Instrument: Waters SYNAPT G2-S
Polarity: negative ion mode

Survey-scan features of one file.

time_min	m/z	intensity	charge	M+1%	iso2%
3.93	315.190	3.9e2	-	-	-
3.93	229.144	2.4e2	-	-	-
3.93	132.047	2.1e2	-	-	-
3.93	384.099	2.0e2	-	-	-
3.95	503.120	3.8e3	1	24	-
3.95	282.135	2.2e3	-	-	-
3.95	591.173	1.9e3	1	32	-
3.95	547.145	1.1e3	1	18	-
3.95	625.141	1.1e3	1	35	12
3.95	411.079	1.0e3	-	-	-
3.95	253.050	9.7e2	-	-	-
3.95	457.115	9.5e2	-	-	-
3.95	199.097	8.5e2	-	-	-
3.95	349.186	6.7e2	-	-	-
3.95	436.125	2.0e2	-	-	-
3.96	418.208	1.9e3	1	32	-
3.96	347.172	1.2e3	-	-	-
3.96	247.155	7.8e2	-	-	-
3.96	329.067	6.6e2	-	-	-
3.96	178.050	2.6e2	-	-	-
3.96	265.145	2.1e2	-	-	-
3.96	205.007	2.0e2	-	-	-
3.98	270.136	6.5e2	-	-	-
3.98	446.202	5.4e2	-	-	-
3.98	272.149	4.0e2	-	-	-
3.98	431.101	4.0e2	-	-	-
3.98	526.236	2.6e2	-	-	-
3.98	297.170	2.4e2	-	-	-
3.98	287.152	2.4e2	-	-	-
4.00	256.155	2.6e3	1	9	-
4.00	361.187	1.9e3	1	25	-
4.00	593.188	1.1e3	1	29	-
4.00	215.129	5.2e2	-	-	-
4.00	285.170	4.6e2	-	-	-
4.00	400.198	3.9e2	-	-	-
4.00	529.066	3.4e2	1	52	-
4.00	173.081	3.1e2	-	-	-
4.00	299.150	3.0e2	-	-	-
4.00	475.159	2.7e2	-	-	-
4.00	683.182	2.1e2	-	-	-
4.00	286.167	2.0e2	-	-	-
4.00	249.009	2.0e2	-	-	-
4.02	475.088	1.5e3	-	-	-
4.02	276.087	1.3e3	-	-	-
4.02	287.187	1.1e3	-	-	-
4.02	240.124	6.3e2	-	-	-
4.02	242.025	3.7e2	-	-	-
4.02	266.140	2.9e2	-	-	-
4.02	316.124	2.8e2	-	-	-
4.02	337.151	2.3e2	-	-	-
4.02	559.150	2.3e2	-	-	-
4.03	447.130	3.1e3	1	30	10
4.03	225.053	2.4e3	-	-	-
4.03	413.150	2.3e3	1	24	12
4.03	419.166	1.7e3	1	17	-
4.03	271.050	1.5e3	-	-	-
4.03	143.107	1.2e3	-	-	-
4.03	218.084	1.1e3	-	-	-
4.03	428.136	7.9e2	-	-	-
4.03	441.150	7.1e2	-	-	-
4.03	287.022	6.1e2	-	-	-
4.03	461.074	4.8e2	-	-	-
4.03	429.120	4.6e2	-	-	-
4.03	306.138	4.3e2	-	-	-
4.03	428.112	3.9e2	-	-	-
4.03	317.197	3.2e2	-	-	-
4.03	255.161	3.0e2	-	-	-
4.03	309.101	2.7e2	-	-	-
4.03	203.032	2.7e2	-	-	-
4.03	444.104	2.5e2	-	-	-
4.03	364.017	2.1e2	-	-	-
4.06	321.155	2.5e3	-	-	-
4.06	380.175	2.4e3	1	21	-
4.06	435.132	1.3e3	1	21	-
4.06	123.081	1.1e3	-	-	-
4.06	461.109	8.1e2	1	25	-
4.06	319.139	5.4e2	-	-	-
4.06	411.128	2.6e2	-	-	-
4.06	394.096	2.1e2	-	-	-
4.06	450.116	2.0e2	-	-	-
4.08	185.118	2.5e3	-	-	-
4.08	242.139	2.0e3	-	-	-
4.08	447.211	1.1e3	-	-	-
4.08	507.148	9.3e2	-	-	-
4.08	417.213	8.9e2	-	-	-
4.08	425.180	8.3e2	-	-	-
4.08	401.182	6.2e2	-	-	-
4.08	305.111	4.4e2	-	-	-
4.08	259.155	3.6e2	-	-	-
4.08	277.067	3.1e2	-	-	-
4.08	333.155	2.6e2	-	-	-
4.08	188.009	2.4e2	-	-	-
4.08	243.056	2.2e2	-	-	-
4.10	347.134	1.2e3	-	-	-
4.10	399.164	6.8e2	-	-	-
4.10	271.116	5.5e2	-	-	-
4.10	401.177	5.2e2	-	-	-
4.10	415.195	4.9e2	-	-	-
4.11	418.209	1.5e3	-	-	-
4.11	477.103	1.1e3	-	-	-
4.11	196.097	9.0e2	-	-	-
4.11	429.212	5.5e2	1	39	-
4.11	295.129	3.8e2	-	-	-
4.11	343.139	3.5e2	-	-	-
4.11	316.120	3.2e2	-	-	-
4.11	169.123	2.9e2	-	-	-
4.11	252.087	2.6e2	-	-	-
4.11	230.086	2.4e2	-	-	-
4.11	146.960	2.4e2	-	-	-
4.11	499.086	2.0e2	-	-	-
4.13	184.097	1.5e3	-	-	-
4.13	375.165	1.2e3	-	-	-
4.13	193.035	8.7e2	-	-	-
4.13	186.113	6.9e2	-	-	-
4.13	228.124	6.4e2	-	-	-
4.13	411.078	5.4e2	-	-	-
4.13	281.138	3.1e2	-	-	-
4.13	473.111	2.5e2	-	-	-
4.13	536.180	2.4e2	-	-	-
4.13	313.163	2.4e2	-	-	-
4.15	389.145	2.0e3	-	-	-
4.15	211.061	4.4e2	-	-	-
4.15	449.108	4.1e2	-	-	-
4.15	294.137	3.7e2	-	-	-
4.16	263.128	2.9e3	-	-	-
4.16	266.103	2.7e3	1	14	-
4.16	348.148	2.5e3	1	25	-
4.16	239.128	1.4e3	-	-	-
4.16	305.123	1.1e3	-	-	-
4.16	405.213	1.0e3	-	-	-
4.16	270.134	9.7e2	-	-	-
4.16	404.210	9.2e2	-	-	-
4.16	297.097	6.8e2	-	-	-
4.16	463.124	4.1e2	-	-	-
4.16	299.055	3.0e2	-	-	-
4.16	443.150	2.8e2	-	-	-
4.16	346.987	2.1e2	-	-	-
4.18	219.138	1.4e3	-	-	-
4.18	139.076	1.2e3	-	-	-
4.18	475.087	8.3e2	-	-	-
4.18	199.096	7.1e2	-	-	-
4.18	174.055	5.9e2	-	-	-
4.18	268.119	4.3e2	-	-	-
4.18	441.087	3.6e2	-	-	-
4.18	325.093	2.5e2	-	-	-
4.20	377.181	9.9e2	1	11	-
4.20	201.112	7.6e2	-	-	-
4.20	511.123	6.9e2	1	25	-
4.20	607.130	6.2e2	1	39	-
4.20	455.151	6.0e2	-	-	-
4.20	282.094	4.5e2	-	-	-
4.20	258.008	2.8e2	-	-	-
4.22	173.081	2.1e3	-	-	-
4.22	349.001	1.9e3	1	19	-
4.22	251.128	9.9e2	-	-	-
4.22	371.172	5.9e2	-	-	-
4.22	429.175	5.7e2	-	-	-
4.22	477.140	3.6e2	-	-	-
4.22	236.091	3.2e2	-	-	-
4.22	351.180	2.2e2	-	-	-
4.22	350.148	2.0e2	-	-	-
4.24	243.123	9.2e2	-	-	-
4.24	213.113	6.7e2	-	-	-
4.24	278.103	6.6e2	-	-	-
4.24	391.196	4.0e2	-	-	-
4.24	349.185	2.9e2	-	-	-
4.24	274.010	2.6e2	-	-	-
4.24	257.139	2.5e2	-	-	-
4.24	273.168	2.0e2	-	-	-
4.24	202.933	2.0e2	-	-	-
4.26	194.082	3.8e3	-	-	-
4.26	311.056	2.1e3	1	20	-
4.26	411.126	1.2e3	-	-	-
4.26	262.068	1.1e3	-	-	-
4.26	736.156	9.7e2	-	-	-
4.26	268.037	9.2e2	-	-	-
4.26	193.050	6.3e2	-	-	-
4.26	337.032	6.0e2	-	-	-
4.26	405.176	5.1e2	1	36	-
4.26	786.172	4.6e2	-	-	-
4.26	539.077	3.7e2	-	-	-
4.26	474.087	3.4e2	-	-	-
4.26	617.022	2.9e2	-	-	-
4.26	601.050	2.7e2	-	-	-
4.28	359.171	2.1e3	1	22	-
4.28	268.155	1.2e3	-	-	-
4.28	184.097	1.0e3	-	-	-
4.28	904.295	9.6e2	-	-	-
4.28	347.171	8.5e2	-	-	-
4.28	516.089	7.1e2	1	40	-
4.28	239.091	7.0e2	-	-	-
4.28	403.196	6.8e2	-	-	-
4.28	172.076	6.4e2	-	-	-
4.28	491.082	6.1e2	-	-	-
4.28	427.160	3.3e2	-	-	-
4.28	145.930	2.3e2	-	-	-
4.30	254.139	3.1e3	1	20	-
4.30	361.150	2.5e3	1	20	7
4.30	515.086	2.2e3	1	22	-
4.30	153.092	1.4e3	1	16	-
